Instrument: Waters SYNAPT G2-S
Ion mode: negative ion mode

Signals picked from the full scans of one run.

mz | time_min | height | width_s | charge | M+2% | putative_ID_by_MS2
216.910 | 0.77 | 5.5e4 | 20 | - | - |
254.982 | 0.77 | 3.5e4 | 12 | 1 | - |
194.928 | 0.77 | 1.2e4 | 12 | - | - |
175.025 | 0.77 | 6.1e3 | 17 | - | - |
119.035 | 0.77 | 2.1e3 | 12 | - | - |
260.874 | 0.77 | 2.1e3 | 32 | - | - |
238.891 | 0.77 | 1.5e3 | 20 | - | - |
115.004 | 0.77 | 1.2e3 | 17 | - | - |
191.020 | 0.85 | 7.9e5 | 17 | 1 | 1 | Citric acid, C6H8O7 [M-H]-
111.009 | 0.85 | 4.0e5 | 13 | 1 | - |
167.021 | 0.85 | 2.3e5 | 13 | 1 | - |
173.009 | 0.85 | 5.3e4 | 17 | 1 | - |
129.019 | 0.85 | 4.4e4 | 17 | 1 | - |
147.030 | 0.85 | 5.9e3 | 20 | - | - |
130.999 | 0.85 | 4.4e3 | 24 | - | - |
154.999 | 0.85 | 3.9e3 | 13 | - | - |
133.051 | 0.85 | 2.5e3 | 13 | - | - |
243.063 | 0.85 | 1.8e3 | 17 | - | - |
353.071 | 0.85 | 1.6e3 | 17 | - | - |
203.997 | 0.85 | 1.5e3 | 20 | - | - |
418.031 | 0.85 | 1.2e3 | 29 | - | - |
286.970 | 0.91 | 1.3e4 | 17 | - | - |
319.067 | 0.91 | 6.8e3 | 12 | - | - |
205.035 | 0.91 | 6.4e3 | 20 | - | - |
232.028 | 0.91 | 6.0e3 | 12 | - | - |
456.811 | 0.91 | 3.4e3 | 20 | - | - |
358.841 | 0.91 | 3.0e3 | 20 | - | - |
247.839 | 0.91 | 2.4e3 | 17 | - | - |
389.771 | 0.91 | 1.6e3 | 17 | - | - |
478.789 | 0.91 | 1.2e3 | 17 | - | - |
270.829 | 0.91 | 1.1e3 | 20 | - | - |
405.028 | 0.99 | 4.1e4 | 12 | 1 | - |
310.969 | 0.99 | 2.4e4 | 15 | 1 | 2 |
435.958 | 0.99 | 9.3e3 | 15 | 1 | - |
524.979 | 0.99 | 5.3e3 | 12 | - | - |
363.880 | 0.99 | 2.9e3 | 17 | 1 | - |
341.899 | 0.99 | 2.8e3 | 15 | - | - |
420.999 | 0.99 | 2.8e3 | 15 | - | - |
253.920 | 0.99 | 1.8e3 | 12 | - | - |
168.890 | 0.99 | 1.1e3 | 25 | - | - |
181.037 | 1.05 | 1.8e4 | 20 | - | - |
332.951 | 1.05 | 1.3e4 | 17 | - | - |
427.010 | 1.05 | 1.0e4 | 12 | - | - |
151.026 | 1.05 | 1.9e3 | 17 | - | - |
280.990 | 1.05 | 1.9e3 | 15 | - | - |
300.986 | 1.05 | 1.6e3 | 17 | - | - |
354.934 | 1.05 | 1.6e3 | 20 | - | - |
199.942 | 1.05 | 1.5e3 | 17 | - | - |
194.961 | 1.05 | 1.2e3 | 20 | - | - |
138.031 | 1.05 | 1.1e3 | 17 | - | - |
128.035 | 1.10 | 3.8e3 | 15 | - | - |
142.051 | 1.10 | 3.7e3 | 12 | - | - |
387.018 | 1.10 | 3.7e3 | 12 | 1 | - |
409.000 | 1.10 | 2.1e3 | 15 | - | - |
343.029 | 1.10 | 1.3e3 | 20 | - | - |
248.969 | 1.10 | 1.2e3 | 32 | - | - |
160.061 | 1.10 | 1.1e3 | 40 | - | - |
285.061 | 1.18 | 1.7e4 | 16 | - | - |
204.981 | 1.18 | 9.4e3 | 20 | 1 | - | C6H5O6S-
189.040 | 1.18 | 8.3e3 | 13 | - | - |
222.992 | 1.18 | 8.3e3 | 16 | - | - |
342.044 | 1.18 | 4.9e3 | 16 | - | - |
302.052 | 1.18 | 4.8e3 | 16 | - | - |
359.098 | 1.18 | 3.6e3 | 13 | - | - |
383.119 | 1.18 | 3.0e3 | 16 | - | - |
205.035 | 1.18 | 2.8e3 | 16 | - | - |
125.024 | 1.18 | 2.7e3 | 16 | - | - |
307.043 | 1.18 | 2.2e3 | 13 | - | - |
440.012 | 1.18 | 1.5e3 | 20 | - | - |
320.063 | 1.18 | 1.4e3 | 13 | - | - |
188.056 | 1.18 | 1.1e3 | 28 | - | - |
260.023 | 1.24 | 9.2e4 | 16 | - | - | C9H10NO6S-
282.005 | 1.24 | 2.7e4 | 16 | 1 | - |
221.067 | 1.24 | 9.1e3 | 13 | - | - |
117.019 | 1.24 | 5.4e3 | 16 | - | - |
190.966 | 1.24 | 4.6e3 | 20 | - | - |
214.018 | 1.24 | 3.6e3 | 16 | - | - |
379.972 | 1.24 | 3.0e3 | 20 | - | - |
180.067 | 1.24 | 2.2e3 | 16 | - | - |
236.969 | 1.24 | 1.8e3 | 13 | - | - |
289.055 | 1.24 | 1.6e3 | 16 | - | - |
301.055 | 1.24 | 1.4e3 | 28 | - | - |
361.075 | 1.24 | 1.0e3 | 23 | - | - |
225.063 | 1.32 | 1.4e4 | 16 | - | - |
192.981 | 1.32 | 1.2e4 | 16 | - | - |
197.068 | 1.32 | 1.2e4 | 16 | - | - |
263.022 | 1.32 | 6.9e3 | 16 | - | - |
211.048 | 1.32 | 2.1e3 | 12 | - | - |
154.062 | 1.32 | 1.2e3 | 12 | - | - |
258.044 | 1.38 | 2.7e4 | 16 | - | - |
188.986 | 1.38 | 1.1e4 | 16 | 1 | - | C6H5O5S-
178.088 | 1.38 | 1.6e3 | 16 | - | - |
324.072 | 1.46 | 5.1e4 | 15 | 1 | - |
188.002 | 1.46 | 2.7e4 | 12 | 1 | - | C6H6NO4S-
232.028 | 1.46 | 1.5e4 | 20 | 1 | - | C8H10NO5S-
392.059 | 1.46 | 5.2e3 | 15 | - | - |
328.045 | 1.46 | 4.8e3 | 15 | 1 | - |
113.024 | 1.46 | 4.0e3 | 15 | - | - |
167.035 | 1.46 | 3.2e3 | 25 | - | - |
346.053 | 1.46 | 2.8e3 | 15 | - | - |
133.050 | 1.46 | 2.1e3 | 15 | - | - |
450.100 | 1.46 | 2.1e3 | 15 | - | - |
152.071 | 1.46 | 2.0e3 | 15 | - | - |
161.045 | 1.46 | 2.0e3 | 20 | - | - |
202.072 | 1.46 | 1.7e3 | 25 | - | - |
382.031 | 1.46 | 1.1e3 | 15 | - | - |
229.069 | 1.46 | 1.1e3 | 28 | - | - |
182.046 | 1.52 | 1.7e4 | 25 | 1 | - |
142.051 | 1.52 | 5.8e3 | 16 | - | - |
144.067 | 1.52 | 3.4e3 | 16 | - | - |
103.040 | 1.52 | 2.0e3 | 20 | - | - |
108.045 | 1.52 | 1.9e3 | 16 | - | - |
202.018 | 1.52 | 1.4e3 | 20 | - | - |
138.056 | 1.57 | 1.0e4 | 12 | - | - |
215.104 | 1.57 | 9.8e3 | 15 | 1 | - |
319.066 | 1.57 | 9.7e3 | 12 | - | - |
180.053 | 1.57 | 6.8e3 | 12 | - | - |
176.981 | 1.57 | 4.0e3 | 23 | - | - |
230.049 | 1.57 | 3.2e3 | 15 | - | - |
163.061 | 1.57 | 2.0e3 | 15 | - | - |
174.956 | 1.57 | 1.5e3 | 40 | - | - |
341.049 | 1.57 | 1.4e3 | 20 | - | - |
383.118 | 1.65 | 1.7e4 | 16 | - | - |
234.991 | 1.65 | 6.4e3 | 16 | - | - |
219.077 | 1.65 | 3.2e3 | 12 | - | - |
157.077 | 1.65 | 1.9e3 | 15 | - | - |
451.105 | 1.65 | 1.3e3 | 15 | - | - |
405.101 | 1.65 | 1.3e3 | 32 | - | - |
181.036 | 1.71 | 1.5e5 | 13 | - | - | C6H5N4O3-
218.996 | 1.71 | 4.7e4 | 17 | - | - | C7H7O6S-
197.068 | 1.71 | 2.8e4 | 17 | - | - | C7H9N4O3-
138.031 | 1.71 | 9.1e3 | 13 | - | - |
220.976 | 1.71 | 2.9e3 | 25 | - | - |
246.044 | 1.71 | 1.6e3 | 21 | - | - |
139.039 | 1.71 | 1.6e3 | 23 | - | - |
265.092 | 1.71 | 1.3e3 | 13 | - | - |
165.042 | 1.79 | 2.6e5 | 12 | - | - |
227.997 | 1.79 | 1.6e5 | 17 | 1 | - | C8H6NO5S-
108.020 | 1.79 | 6.6e3 | 20 | - | - |
149.046 | 1.79 | 5.6e3 | 25 | - | - |
270.109 | 1.79 | 5.5e3 | 17 | - | - |
340.067 | 1.79 | 5.0e3 | 20 | - | - |
291.017 | 1.79 | 2.3e3 | 13 | - | - |
154.050 | 1.79 | 1.2e3 | 12 | - | - |
338.087 | 1.85 | 1.3e5 | 13 | - | - |
355.088 | 1.85 | 1.7e4 | 17 | - | - |
232.976 | 1.85 | 1.2e4 | 12 | - | - |
394.134 | 1.85 | 1.0e4 | 13 | - | - |
301.056 | 1.85 | 6.9e3 | 25 | - | - |
329.086 | 1.85 | 6.8e3 | 20 | - | - |
315.071 | 1.85 | 6.3e3 | 20 | - | - |
263.023 | 1.85 | 5.6e3 | 20 | - | - |
164.035 | 1.85 | 3.4e3 | 20 | - | - |
128.035 | 1.85 | 2.6e3 | 25 | - | - |
445.098 | 1.85 | 2.2e3 | 29 | - | - |
375.093 | 1.85 | 1.2e3 | 20 | - | - |
393.102 | 1.93 | 5.4e4 | 16 | - | - |
377.144 | 1.93 | 4.0e4 | 16 | 1 | - |
357.081 | 1.93 | 2.9e4 | 12 | - | - |
137.024 | 1.93 | 1.5e4 | 16 | - | - |
354.082 | 1.93 | 1.1e4 | 24 | - | - |
148.040 | 1.93 | 1.0e4 | 16 | - | - |
131.035 | 1.93 | 6.8e3 | 16 | - | - |
249.007 | 1.93 | 5.1e3 | 20 | - | - |
355.064 | 1.93 | 3.9e3 | 37 | - | - |
153.019 | 1.93 | 3.7e3 | 20 | - | - |
124.040 | 1.93 | 3.1e3 | 12 | - | - |
387.092 | 1.93 | 2.3e3 | 24 | - | - |
443.117 | 1.93 | 2.2e3 | 17 | - | - |
231.087 | 1.93 | 2.1e3 | 17 | - | - |
366.082 | 1.93 | 1.6e3 | 32 | - | - |
189.077 | 1.93 | 1.5e3 | 29 | - | - |
159.066 | 1.93 | 1.5e3 | 16 | - | - |
341.145 | 1.93 | 1.1e3 | 24 | - | - |
264.090 | 1.93 | 1.1e3 | 17 | - | - |
324.071 | 1.99 | 1.5e5 | 12 | - | - |
246.991 | 1.99 | 7.7e4 | 17 | - | - | C8H7O7S-
261.007 | 1.99 | 5.1e4 | 20 | 1 | - |
195.051 | 1.99 | 5.1e4 | 17 | - | - |
162.056 | 1.99 | 2.4e4 | 24 | - | - |
233.012 | 1.99 | 2.3e4 | 17 | - | - |
167.035 | 1.99 | 2.0e4 | 20 | - | - |
343.066 | 1.99 | 1.2e4 | 20 | 1 | - |
160.040 | 1.99 | 8.4e3 | 37 | - | - |
147.032 | 1.99 | 8.1e3 | 20 | - | - |
328.067 | 1.99 | 7.8e3 | 20 | - | - |
417.175 | 1.99 | 7.0e3 | 24 | - | - |
193.035 | 1.99 | 6.2e3 | 17 | - | - |
343.102 | 1.99 | 5.0e3 | 17 | - | - |
145.061 | 1.99 | 3.6e3 | 25 | - | - |
153.055 | 1.99 | 2.2e3 | 29 | - | - |
389.107 | 1.99 | 2.1e3 | 29 | - | - |
146.024 | 1.99 | 1.8e3 | 29 | - | - |
415.086 | 1.99 | 1.5e3 | 17 | - | - |
403.123 | 1.99 | 1.1e3 | 29 | - | - |
375.128 | 2.05 | 3.3e5 | 16 | 1 | - | C16H23O10-
361.149 | 2.05 | 1.5e5 | 12 | 1 | - |
204.981 | 2.05 | 3.7e4 | 12 | - | - |
230.996 | 2.05 | 3.5e4 | 25 | - | - |
230.012 | 2.05 | 3.2e4 | 16 | - | - |
258.991 | 2.05 | 1.3e4 | 16 | - | - |
341.085 | 2.05 | 1.1e4 | 20 | - | - |
151.040 | 2.05 | 1.0e4 | 20 | - | - |
227.103 | 2.05 | 9.3e3 | 17 | - | - |
224.056 | 2.05 | 9.2e3 | 24 | - | - |
111.008 | 2.05 | 9.1e3 | 16 | - | - |
413.107 | 2.05 | 8.7e3 | 16 | - | - |
125.024 | 2.05 | 5.3e3 | 17 | - | - |
429.137 | 2.05 | 3.2e3 | 20 | - | - |
162.022 | 2.05 | 3.1e3 | 32 | - | - |
419.190 | 2.05 | 2.6e3 | 20 | - | - |
395.154 | 2.05 | 2.5e3 | 32 | - | - |
157.050 | 2.05 | 2.5e3 | 20 | - | - |
173.008 | 2.05 | 2.2e3 | 34 | - | - |
429.102 | 2.05 | 2.1e3 | 20 | - | - |
292.085 | 2.05 | 2.1e3 | 16 | - | - |
187.061 | 2.05 | 2.0e3 | 20 | - | - |
217.108 | 2.05 | 2.0e3 | 41 | - | - |
258.044 | 2.05 | 1.8e3 | 29 | - | - |
291.095 | 2.05 | 1.7e3 | 24 | - | - |
225.076 | 2.05 | 1.6e3 | 29 | - | - |
290.068 | 2.05 | 1.4e3 | 24 | - | - |
417.138 | 2.05 | 1.1e3 | 54 | - | - |
188.986 | 2.13 | 7.1e5 | 20 | - | - | C6H5O5S-
303.017 | 2.13 | 1.0e5 | 17 | - | - |
109.029 | 2.13 | 9.4e4 | 17 | - | - |
379.160 | 2.13 | 3.2e4 | 17 | 1 | - |
121.029 | 2.13 | 2.6e4 | 29 | - | - |
285.145 | 2.13 | 1.4e4 | 12 | - | - |
144.045 | 2.13 | 1.2e4 | 25 | 1 | - |
305.032 | 2.13 | 1.1e4 | 17 | - | - |
337.055 | 2.13 | 1.1e4 | 34 | - | - |
181.050 | 2.13 | 9.5e3 | 17 | - | - |
415.159 | 2.13 | 7.4e3 | 20 | 1 | - |
387.128 | 2.13 | 6.8e3 | 17 | - | - |
211.060 | 2.13 | 6.7e3 | 20 | - | - |
543.133 | 2.13 | 5.5e3 | 17 | 1 | - |
137.060 | 2.13 | 5.4e3 | 17 | - | - |
347.097 | 2.13 | 3.9e3 | 16 | - | - |
179.034 | 2.13 | 3.1e3 | 20 | - | - |
401.144 | 2.13 | 2.7e3 | 32 | - | - |
135.045 | 2.13 | 2.2e3 | 25 | - | - |
291.053 | 2.13 | 2.2e3 | 17 | - | - |
415.122 | 2.13 | 1.7e3 | 24 | - | - |
209.044 | 2.13 | 1.6e3 | 29 | - | - |
273.007 | 2.19 | 8.2e4 | 17 | - | - | C10H9O7S-
193.050 | 2.19 | 2.3e4 | 20 | - | - |
363.164 | 2.19 | 1.8e4 | 20 | 1 | - |
403.196 | 2.19 | 1.5e4 | 12 | - | - |
247.027 | 2.19 | 1.5e4 | 17 | - | - |
293.123 | 2.19 | 6.2e3 | 29 | - | - |
163.040 | 2.19 | 5.1e3 | 24 | - | - |
199.097 | 2.19 | 4.8e3 | 20 | - | - |
447.222 | 2.19 | 4.7e3 | 50 | - | - |
445.206 | 2.19 | 4.6e3 | 46 | 1 | - |
333.118 | 2.19 | 3.6e3 | 24 | - | - |
215.092 | 2.19 | 3.6e3 | 20 | - | - |
304.086 | 2.19 | 3.4e3 | 17 | - | - |
401.107 | 2.19 | 3.1e3 | 37 | - | - |
303.144 | 2.19 | 3.0e3 | 17 | - | - |
134.037 | 2.19 | 2.6e3 | 17 | - | - |
399.127 | 2.19 | 2.6e3 | 17 | - | - |
149.061 | 2.19 | 2.3e3 | 22 | - | - |
347.116 | 2.19 | 1.9e3 | 17 | - | - |
431.153 | 2.19 | 1.6e3 | 29 | - | - |
405.175 | 2.19 | 1.3e3 | 37 | - | - |
172.991 | 2.27 | 6.8e5 | 13 | - | - | C6H5O4S-
369.082 | 2.27 | 8.0e4 | 17 | - | - |
175.025 | 2.27 | 2.3e4 | 66 | 1 | - |
113.024 | 2.27 | 2.2e4 | 41 | - | - |
357.119 | 2.27 | 1.8e4 | 17 | - | - |
359.134 | 2.27 | 1.3e4 | 17 | 1 | - |
255.088 | 2.27 | 1.3e4 | 17 | - | - |
359.098 | 2.27 | 8.1e3 | 12 | - | - |
405.212 | 2.27 | 5.3e3 | 20 | - | - |
403.160 | 2.27 | 3.0e3 | 46 | - | - |
259.118 | 2.27 | 3.0e3 | 17 | - | - |
425.106 | 2.27 | 2.5e3 | 24 | - | - |
103.003 | 2.27 | 1.8e3 | 32 | - | - |
285.134 | 2.27 | 1.8e3 | 20 | - | - |
419.155 | 2.27 | 1.2e3 | 49 | - | - |
157.014 | 2.27 | 1.0e3 | 66 | - | - |
212.002 | 2.33 | 3.0e6 | 17 | - | - |
240.981 | 2.33 | 1.1e5 | 20 | - | - |
161.024 | 2.33 | 1.1e5 | 17 | - | - |
275.023 | 2.33 | 9.3e4 | 17 | - | - |
371.097 | 2.33 | 7.2e4 | 17 | 1 | - |
203.002 | 2.33 | 3.4e4 | 20 | - | - |
393.079 | 2.33 | 7.1e3 | 17 | - | - |
195.066 | 2.33 | 3.7e3 | 17 | - | - |
178.051 | 2.41 | 2.0e6 | 16 | 1 | - | C9H8NO3-
263.104 | 2.41 | 1.1e6 | 12 | - | - | Phenylacetylglutamine, C13H16N2O4 [M-H]-
145.062 | 2.41 | 2.5e5 | 12 | - | - |
338.088 | 2.41 | 1.7e5 | 29 | - | - |
301.002 | 2.41 | 2.3e4 | 20 | - | - |
326.088 | 2.41 | 2.1e4 | 20 | - | - |
250.072 | 2.41 | 1.9e4 | 25 | - | - |
289.038 | 2.41 | 1.1e4 | 20 | - | - |
245.012 | 2.41 | 7.4e3 | 16 | - | - |
399.165 | 2.41 | 6.8e3 | 24 | 1 | - |
221.045 | 2.41 | 6.6e3 | 16 | - | - |
443.191 | 2.41 | 5.6e3 | 37 | 1 | - |
128.035 | 2.41 | 5.4e3 | 16 | - | - |
383.045 | 2.41 | 5.2e3 | 20 | - | - |
431.227 | 2.41 | 3.9e3 | 16 | - | - |
206.082 | 2.41 | 3.9e3 | 46 | - | - |
355.102 | 2.41 | 3.8e3 | 16 | - | - |
165.055 | 2.41 | 2.9e3 | 20 | - | - |
210.077 | 2.41 | 2.8e3 | 41 | - | - |
399.091 | 2.41 | 1.8e3 | 41 | - | - |
349.131 | 2.41 | 1.1e3 | 29 | - | - |
287.023 | 2.47 | 1.1e5 | 20 | - | - |
241.119 | 2.47 | 6.6e4 | 17 | 1 | - |
263.022 | 2.47 | 2.2e4 | 24 | - | - |
373.113 | 2.47 | 1.8e4 | 20 | 1 | - |
207.066 | 2.47 | 7.5e3 | 29 | - | - |
401.180 | 2.47 | 7.4e3 | 32 | 1 | - |
395.095 | 2.47 | 6.4e3 | 17 | 1 | - |
335.133 | 2.47 | 3.8e3 | 25 | - | - |
383.096 | 2.47 | 2.0e3 | 41 | - | - |
388.106 | 2.47 | 1.7e3 | 12 | - | - |
437.106 | 2.47 | 1.3e3 | 37 | - | - |
197.081 | 2.47 | 1.2e3 | 29 | - | - |
150.056 | 2.53 | 4.2e4 | 29 | - | - |
153.019 | 2.53 | 8.9e3 | 20 | - | - |
371.134 | 2.53 | 6.1e3 | 20 | - | - |
415.033 | 2.53 | 3.9e3 | 25 | - | - |
259.027 | 2.61 | 2.5e4 | 17 | - | - |
193.035 | 2.61 | 2.0e4 | 17 | - | - |
367.103 | 2.61 | 2.0e4 | 20 | - | - |
242.012 | 2.61 | 7.2e3 | 17 | - | - |
257.012 | 2.61 | 5.5e3 | 17 | - | - |
335.153 | 2.61 | 2.4e3 | 29 | - | - |
177.056 | 2.61 | 2.3e3 | 34 | - | - |
131.035 | 2.61 | 2.2e3 | 29 | - | - |
237.076 | 2.61 | 1.4e3 | 41 | - | - |
393.176 | 2.61 | 1.2e3 | 13 | - | - |
201.113 | 2.67 | 3.4e4 | 17 | - | - |
343.139 | 2.67 | 1.3e4 | 17 | 1 | - |
341.123 | 2.67 | 6.3e3 | 17 | - | - |
455.153 | 2.67 | 5.5e3 | 13 | - | - |
411.126 | 2.67 | 1.5e3 | 29 | - | - |
441.138 | 2.67 | 1.4e3 | 13 | - | - |
347.134 | 2.67 | 1.3e3 | 49 | - | - |
416.164 | 2.67 | 1.1e3 | 17 | - | - |
350.088 | 2.75 | 1.2e5 | 17 | 1 | - | C16H16NO8-
345.155 | 2.75 | 1.1e5 | 17 | 1 | - |
418.075 | 2.75 | 1.8e4 | 24 | 1 | - |
372.070 | 2.75 | 7.9e3 | 12 | - | - |
349.149 | 2.75 | 6.3e3 | 24 | - | - |
239.091 | 2.75 | 3.7e3 | 12 | - | - |
469.133 | 2.75 | 3.3e3 | 49 | - | - |
331.122 | 2.81 | 1.8e5 | 13 | - | - |
372.112 | 2.81 | 1.2e5 | 13 | 1 | - |
333.120 | 2.81 | 1.0e4 | 20 | - | - |
363.129 | 2.81 | 7.5e3 | 17 | - | - |
385.112 | 2.81 | 3.5e3 | 17 | - | - |
495.184 | 2.81 | 3.0e3 | 17 | - | - |
243.124 | 2.81 | 2.7e3 | 32 | - | - |
475.201 | 2.81 | 1.6e3 | 22 | - | - |
203.129 | 2.81 | 1.4e3 | 49 | - | - |
467.152 | 2.81 | 1.4e3 | 33 | - | - |
431.192 | 2.81 | 1.4e3 | 20 | - | - |
187.008 | 2.89 | 5.5e6 | 12 | - | - | C7H7O4S-
107.050 | 2.89 | 4.3e5 | 12 | - | - | C7H7O-
427.197 | 2.89 | 5.0e4 | 15 | 1 | - |
369.083 | 2.89 | 3.6e3 | 20 | - | - |
351.068 | 2.89 | 2.5e3 | 29 | - | - |
245.049 | 2.89 | 2.5e3 | 33 | - | - |
273.007 | 2.95 | 2.0e4 | 12 | - | - | C10H9O7S-
193.051 | 2.95 | 5.6e3 | 12 | - | - |
225.077 | 2.95 | 3.1e3 | 29 | - | - |
361.059 | 2.95 | 1.6e3 | 25 | - | - |
254.995 | 2.95 | 1.5e3 | 17 | - | - |
203.002 | 3.01 | 2.5e4 | 12 | - | - | C7H7O5S-
195.066 | 3.01 | 3.0e3 | 17 | - | - |
245.013 | 3.01 | 2.7e3 | 15 | - | - |
183.102 | 3.01 | 1.3e3 | 69 | - | - |
557.260 | 3.01 | 1.2e3 | 17 | - | - |
255.135 | 3.09 | 2.7e4 | 25 | - | - |
447.223 | 3.09 | 1.4e4 | 17 | 1 | - |
375.129 | 3.09 | 9.7e3 | 25 | 1 | - |
403.197 | 3.09 | 8.9e3 | 17 | 1 | - |
401.143 | 3.09 | 7.2e3 | 25 | - | - |
145.062 | 3.09 | 6.8e3 | 17 | - | - |
368.081 | 3.09 | 5.0e3 | 25 | - | - |
397.112 | 3.09 | 4.4e3 | 28 | - | - |
165.056 | 3.09 | 3.3e3 | 20 | - | - |
430.216 | 3.09 | 3.0e3 | 25 | - | - |
383.098 | 3.09 | 2.6e3 | 28 | - | - |
515.211 | 3.09 | 1.6e3 | 28 | - | - |
233.044 | 3.09 | 1.6e3 | 17 | - | - |
185.082 | 3.14 | 2.9e4 | 17 | - | - |
207.064 | 3.14 | 1.5e4 | 17 | - | - |
459.150 | 3.14 | 1.1e4 | 52 | - | - |
111.009 | 3.14 | 8.6e3 | 12 | - | - |
401.181 | 3.14 | 4.8e3 | 32 | - | - |
477.215 | 3.14 | 4.6e3 | 25 | - | - |
455.153 | 3.14 | 4.3e3 | 17 | - | - |
481.132 | 3.14 | 3.2e3 | 25 | - | - |
